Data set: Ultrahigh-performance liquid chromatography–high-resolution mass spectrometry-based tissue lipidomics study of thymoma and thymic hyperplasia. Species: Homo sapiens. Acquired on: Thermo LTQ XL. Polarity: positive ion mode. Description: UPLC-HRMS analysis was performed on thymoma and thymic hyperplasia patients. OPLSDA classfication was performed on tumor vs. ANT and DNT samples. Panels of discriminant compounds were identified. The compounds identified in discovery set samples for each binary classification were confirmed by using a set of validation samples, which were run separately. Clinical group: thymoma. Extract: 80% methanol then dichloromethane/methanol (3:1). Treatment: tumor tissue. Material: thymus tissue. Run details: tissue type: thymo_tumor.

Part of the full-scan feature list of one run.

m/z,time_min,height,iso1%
274.274,5.32,3.0e4,-
111.091,5.32,1.8e4,-
806.759,5.32,1.7e4,-
1189.911,5.32,1.4e4,-
780.614,5.32,1.3e4,58
881.513,5.32,1.1e4,58
806.665,5.33,2.8e4,60
780.602,5.33,2.1e4,-
835.592,5.33,2.0e4,-
780.489,5.33,1.8e4,-
584.560,5.33,1.7e4,54
780.624,5.33,1.5e4,50
338.333,5.33,1.3e4,-
791.581,5.33,1.1e4,-
807.708,5.33,1.1e4,-
840.573,5.35,4.9e4,68
780.591,5.35,3.7e4,52
780.517,5.35,3.2e4,46
198.123,5.35,3.0e4,-
756.521,5.35,2.8e4,53
384.334,5.35,1.7e4,-
384.360,5.35,1.6e4,-
730.507,5.35,1.4e4,-
739.509,5.35,1.3e4,-
780.632,5.35,1.2e4,-
756.630,5.35,1.1e4,-
704.539,5.35,1.1e4,-
324.217,5.35,1.1e4,-
781.537,5.36,3.1e4,-
103.111,5.38,3.9e4,-
785.589,5.39,8.6e4,26
780.531,5.39,3.8e4,-
806.515,5.39,2.8e4,-
757.533,5.39,2.0e4,-
828.610,5.39,1.8e4,48
199.999,5.39,1.8e4,-
757.593,5.39,1.6e4,-
757.522,5.39,1.3e4,-
816.573,5.41,9.5e4,48
721.585,5.41,3.5e4,40
